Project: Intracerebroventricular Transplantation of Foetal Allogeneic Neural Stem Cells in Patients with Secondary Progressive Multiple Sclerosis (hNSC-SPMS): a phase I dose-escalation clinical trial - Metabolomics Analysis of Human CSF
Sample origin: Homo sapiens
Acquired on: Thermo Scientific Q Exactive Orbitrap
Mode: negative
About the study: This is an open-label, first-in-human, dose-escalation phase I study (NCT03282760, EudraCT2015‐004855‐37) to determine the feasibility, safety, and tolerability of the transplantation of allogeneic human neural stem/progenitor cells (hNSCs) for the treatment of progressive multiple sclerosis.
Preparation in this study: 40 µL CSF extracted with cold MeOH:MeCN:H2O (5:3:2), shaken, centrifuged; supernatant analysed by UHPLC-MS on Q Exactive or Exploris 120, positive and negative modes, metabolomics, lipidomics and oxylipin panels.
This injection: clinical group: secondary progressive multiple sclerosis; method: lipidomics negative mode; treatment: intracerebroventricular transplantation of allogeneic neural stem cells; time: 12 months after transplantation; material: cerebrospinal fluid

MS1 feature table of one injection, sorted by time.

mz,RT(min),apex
196.0971,1.44,3.0e4
297.2440,1.44,2.7e4
261.0417,1.44,1.1e5
150.0079,1.44,1.1e5
150.0662,1.44,8.1e4
163.0866,1.44,7.8e4
242.0384,1.44,7.3e4
182.0816,1.44,5.0e4
225.7565,1.44,4.1e4
161.0709,1.44,3.9e4
210.1243,1.44,3.7e4
255.1960,1.44,3.6e4
211.1447,1.44,3.4e4
188.1286,1.44,3.3e4
430.6864,1.44,3.3e4
384.9500,1.44,2.9e4
283.0489,1.44,2.7e4
166.9926,1.44,2.5e4
139.0500,1.44,2.0e4
129.0544,1.44,1.2e4
335.5713,1.45,1.1e5
206.9962,1.45,1.0e5
395.2440,1.45,3.5e4
355.9985,1.45,3.4e4
209.0932,1.45,3.1e4
192.9804,1.45,3.1e4
403.0531,1.45,2.6e4
422.8509,1.45,2.3e4
236.9919,1.46,8.1e4
213.1492,1.46,5.0e4
150.0548,1.46,2.9e4
157.0346,1.46,4.7e4
222.3172,1.46,4.1e4
447.0645,1.46,3.9e4
144.0554,1.46,1.3e4
154.0862,1.47,6.1e4
323.0471,1.47,6.1e4
238.6775,1.47,5.9e4
204.0258,1.47,3.8e4
224.6711,1.47,3.1e4
400.9448,1.47,2.5e4
223.1184,1.48,8.7e4
162.0663,1.48,2.9e4
143.0702,1.48,2.8e4
141.0658,1.48,2.7e4
203.0289,1.48,4.5e4
205.1085,1.48,3.7e4
220.1091,1.48,3.5e4
191.9830,1.48,2.9e4
255.1718,1.48,2.3e4
227.1398,1.48,2.1e4
168.0017,1.48,1.8e4
160.9345,1.48,1.5e4
159.0554,1.48,1.5e4
187.0091,1.49,1.0e5
218.0061,1.49,7.7e4
225.1240,1.49,3.7e4
152.9670,1.49,2.4e4
203.0931,1.49,1.9e4
343.0372,1.50,6.4e4
477.2492,1.50,6.3e4
239.1401,1.50,3.6e4
316.0575,1.50,3.2e4
171.0665,1.50,2.1e4
232.1091,1.50,2.0e4
156.0656,1.50,2.0e4
161.8931,1.50,1.7e4
192.0771,1.50,1.6e4
160.0970,1.50,1.6e4
134.0460,1.50,1.4e4
137.0344,1.50,1.2e4
178.0978,1.50,8.6e4
171.1382,1.50,7.3e4
299.0072,1.50,2.9e4
148.0505,1.50,2.1e4
365.0318,1.50,1.9e4
171.0767,1.50,1.2e4
265.1556,1.51,2.1e4
174.0663,1.51,2.0e4
173.1175,1.51,1.7e4
168.0768,1.51,1.7e4
194.0815,1.51,1.5e4
127.0500,1.51,1.4e4
176.0921,1.51,9.1e3
161.0446,1.52,5.2e4
191.0820,1.52,3.3e4
220.9955,1.52,2.7e4
189.0064,1.52,2.1e4
168.1133,1.52,1.5e4
306.1822,1.52,1.5e4
183.1380,1.52,1.1e4
238.9899,1.52,2.8e4
260.1408,1.52,2.2e4
216.1137,1.52,2.0e4
206.1292,1.52,1.8e4
177.0661,1.52,1.7e4
159.0666,1.52,1.7e4
301.1671,1.52,1.7e4
159.1015,1.52,1.2e4
141.0529,1.52,9.4e3
231.1245,1.53,2.1e4
264.1351,1.53,2.0e4
269.0132,1.53,1.9e4
277.1562,1.53,1.0e4
429.3008,1.54,5.3e4
173.0711,1.54,2.0e4
238.1558,1.54,1.7e4
189.0774,1.54,1.7e4
315.1921,1.54,9.9e3
178.0613,1.54,9.4e3
153.1023,1.54,7.9e4
195.0771,1.54,1.3e4
329.0211,1.54,1.2e4
237.1360,1.54,1.1e4
202.1441,1.54,1.1e4
156.0558,1.54,9.9e3
239.1592,1.54,9.2e3
257.1508,1.55,1.8e4
198.0764,1.55,8.1e3
164.0820,1.56,6.8e4
157.0347,1.56,3.5e4
191.0931,1.56,1.9e4
497.1675,1.56,1.6e4
466.1118,1.56,1.3e4
524.1124,1.56,1.3e4
170.0927,1.56,7.4e3
135.0442,1.56,1.5e4
509.1190,1.56,1.5e4
142.0862,1.56,1.2e4
284.0305,1.56,1.0e4
186.1574,1.56,9.7e3
137.0709,1.57,8.6e4
227.0038,1.57,4.0e4
524.1357,1.57,1.4e4
238.1198,1.57,1.2e4
282.1826,1.57,1.1e4
134.0599,1.57,9.7e3
155.0703,1.57,6.9e3
212.1035,1.58,2.5e4
159.0139,1.58,2.4e4
302.0227,1.58,1.7e4
478.2530,1.58,1.6e4
126.0548,1.58,1.2e4
240.1606,1.58,1.1e4
185.1286,1.58,1.0e4
305.0232,1.58,9.7e3
179.1012,1.58,9.6e3
335.9755,1.58,8.6e3
226.0066,1.59,5.3e4
202.9028,1.59,1.1e4
177.9674,1.59,1.1e4
163.0867,1.60,6.8e4
140.0818,1.60,1.1e4
237.9924,1.60,1.1e4
208.0970,1.60,1.0e4
374.9921,1.60,9.7e3
215.1286,1.60,8.0e3
230.1301,1.60,7.9e3
272.1410,1.60,7.7e3
427.0500,1.61,1.4e4
238.6775,1.61,1.1e4
191.1073,1.61,8.5e3
247.1201,1.62,1.3e4
214.0980,1.62,1.2e4
303.0029,1.62,1.1e4
277.1561,1.62,1.0e4
237.1609,1.62,8.7e3
191.1282,1.62,7.1e3
243.1351,1.63,9.7e3
400.9989,1.63,9.4e3
571.1120,1.63,7.4e3
307.1917,1.64,2.7e4
391.2858,1.64,2.2e4
171.0767,1.64,9.2e3
240.1606,1.64,1.3e4
264.9517,1.64,1.0e4
146.0236,1.64,9.4e3
226.1080,1.64,8.4e3
210.1326,1.64,7.0e3
375.1816,1.65,1.1e4
416.0196,1.65,8.9e3
162.0186,1.66,8.7e3
241.0026,1.66,1.7e4
192.1022,1.66,1.3e4
345.0686,1.66,1.1e4
211.1701,1.66,1.1e4
247.1447,1.66,9.2e3
332.0520,1.67,7.4e4
333.0491,1.67,4.1e4
278.1880,1.67,1.1e4
273.1360,1.67,1.0e4
197.1176,1.67,7.8e3
316.0571,1.68,8.2e4
301.0410,1.68,6.2e4
317.0545,1.68,5.9e4
313.6573,1.68,3.9e4
312.4977,1.68,2.0e4
296.5103,1.68,1.8e4
430.0175,1.68,1.5e4
218.1295,1.68,1.4e4
169.0609,1.68,1.3e4
183.1020,1.68,1.2e4
581.1043,1.68,8.0e3
155.0703,1.68,7.5e3
395.0690,1.68,7.6e4
135.0471,1.68,6.5e4
173.0243,1.68,4.7e4
223.1081,1.68,2.1e4
367.2131,1.68,2.0e4
351.0520,1.68,2.0e4
209.0928,1.68,1.9e4
200.0823,1.68,1.4e4
264.9835,1.68,1.4e4
289.1669,1.68,1.3e4
158.8577,1.68,1.3e4
178.0613,1.68,1.1e4
254.1508,1.68,1.1e4
187.1332,1.68,1.1e4
290.1518,1.68,9.6e3
271.1663,1.68,9.3e3
143.0814,1.68,9.3e3
179.0704,1.68,9.1e3
301.1768,1.68,8.8e3
185.1288,1.68,8.1e3
178.5021,1.68,8.0e3
349.0555,1.69,3.5e4
281.0156,1.69,1.7e4
143.9903,1.69,1.2e4
277.1667,1.69,1.1e4
298.1769,1.69,8.8e3
243.1967,1.69,7.8e3
313.1767,1.70,1.1e4
270.2522,1.70,1.1e4
297.1822,1.70,1.0e4
321.0506,1.70,9.0e3
233.1545,1.71,7.3e4
237.0437,1.71,2.5e4
177.9673,1.71,1.3e4
236.1042,1.71,1.3e4
431.3166,1.71,9.7e3
287.1518,1.72,1.5e4
249.1354,1.72,1.4e4
353.2002,1.72,1.4e4
237.1359,1.72,1.0e4
217.0753,1.72,9.7e3
459.2028,1.72,8.2e4
449.1737,1.72,2.1e4
247.1701,1.72,1.5e4
374.9922,1.72,1.2e4
174.9538,1.72,8.6e3
284.0305,1.73,1.0e4
160.0969,1.73,9.6e3
525.2495,1.74,7.8e4
583.2566,1.74,2.5e4
214.1083,1.74,1.2e4
247.1448,1.74,9.8e3
395.2441,1.75,4.0e4
584.2601,1.75,1.6e4
171.0767,1.75,1.0e4
281.1511,1.75,1.9e4
313.1648,1.75,1.8e4
237.9925,1.75,1.2e4
320.1979,1.75,9.7e3
231.0901,1.75,8.1e3
276.1714,1.75,7.7e3
177.0773,1.76,3.5e4
416.0197,1.76,1.7e4
210.0296,1.76,1.5e4
329.0735,1.76,1.2e4
253.1196,1.76,1.0e4
149.0597,1.76,1.0e4
282.1464,1.76,8.5e3
381.0714,1.77,8.9e4
239.4451,1.77,6.6e4
223.3759,1.77,4.8e4
287.0622,1.77,4.0e4
168.0187,1.77,3.6e4
299.6209,1.77,2.7e4
238.6779,1.77,2.4e4
222.6838,1.77,1.8e4
523.0814,1.77,1.2e4
211.1702,1.77,1.1e4
354.2034,1.77,7.4e3
209.0667,1.77,5.6e4
286.0644,1.77,4.2e4
321.0625,1.77,1.1e4
273.1359,1.77,9.6e3
134.0348,1.77,9.0e3
238.6715,1.78,5.2e4
222.6783,1.78,4.2e4
298.5380,1.78,2.2e4
251.1401,1.78,1.5e4
206.1293,1.78,1.3e4
146.0812,1.78,9.8e3
129.0544,1.78,9.4e3
211.0272,1.78,9.1e3
254.1508,1.78,8.7e3
466.1114,1.79,1.1e4
277.1562,1.79,9.3e3
141.0739,1.79,8.9e3
524.1129,1.79,7.9e3
127.0500,1.79,1.2e4
295.1664,1.79,8.7e3
237.1608,1.79,8.2e3
421.2266,1.80,2.2e4
187.1332,1.80,1.2e4
243.1351,1.80,1.1e4
235.1090,1.80,1.0e4
276.1716,1.80,9.2e3
169.0609,1.80,8.3e3
719.3442,1.81,1.3e4
226.1196,1.81,1.3e4
239.1648,1.81,1.2e4
303.0215,1.81,1.1e4
217.0979,1.81,9.7e3
307.1587,1.81,8.6e3
239.2013,1.81,8.5e3
231.1136,1.81,8.4e3
294.1826,1.82,1.7e4
126.0547,1.82,1.0e4
201.1029,1.82,9.6e3
242.0386,1.82,9.5e3
189.0775,1.82,8.6e3
270.2522,1.82,8.1e3
378.0039,1.82,2.5e4
304.9647,1.82,1.9e4
186.1574,1.82,9.6e3
265.1481,1.83,1.1e5
293.1800,1.83,3.9e4
178.0866,1.83,1.2e4
184.1084,1.83,1.2e4
235.1338,1.83,8.0e3
218.9988,1.83,7.4e3
445.1998,1.84,1.2e4
248.0797,1.84,1.1e4
197.1176,1.84,9.6e3
135.0470,1.84,4.1e4
271.2281,1.84,3.4e4
194.0816,1.84,1.3e4
247.1201,1.84,9.6e3
429.3011,1.85,7.1e4
326.1878,1.85,5.5e4
253.0751,1.85,1.7e4
274.1566,1.85,1.3e4
214.0981,1.85,1.2e4
431.3168,1.86,1.5e4
498.0933,1.86,1.4e4
278.1512,1.86,1.2e4
202.1443,1.86,1.0e4
226.9868,1.86,9.6e3
143.0814,1.86,9.4e3
278.1880,1.86,1.5e4
327.1805,1.86,1.5e4
223.1195,1.86,1.4e4
202.1079,1.86,1.3e4
238.8917,1.86,1.2e4
283.9947,1.86,1.1e4
229.1441,1.86,1.0e4
217.0754,1.86,9.8e3
243.9531,1.86,9.3e3
478.2529,1.87,1.2e4
179.1181,1.87,1.2e4
226.1194,1.87,1.1e4
247.1450,1.87,1.0e4
129.0545,1.87,9.4e3
349.0555,1.88,3.7e4
333.1385,1.88,3.1e4
302.0054,1.88,2.8e4
303.0030,1.88,1.8e4
305.2160,1.88,1.6e4
250.1448,1.88,1.5e4
195.0769,1.88,1.2e4
146.0812,1.88,1.0e4
214.1084,1.88,8.5e3
228.9659,1.89,2.3e4
360.0846,1.89,1.3e4
264.9835,1.89,1.2e4
282.1464,1.89,1.0e4
130.0861,1.89,7.5e3
224.0322,1.89,8.9e4
201.0614,1.89,2.5e4
246.1248,1.89,1.9e4
296.5098,1.89,1.6e4
303.0205,1.89,1.4e4
136.0504,1.89,1.1e4
243.0356,1.89,1.1e4
393.1048,1.89,1.0e4
427.0330,1.89,9.2e3
157.7896,1.89,8.5e3
178.5021,1.89,7.5e3
527.0207,1.90,1.9e4
242.0383,1.90,1.8e4
375.0965,1.90,1.5e4
426.0542,1.90,1.5e4
344.9989,1.90,1.4e4
489.2493,1.90,1.3e4
145.0760,1.90,1.2e4
270.2522,1.90,1.0e4
163.0603,1.90,9.9e3
270.1543,1.90,9.2e3
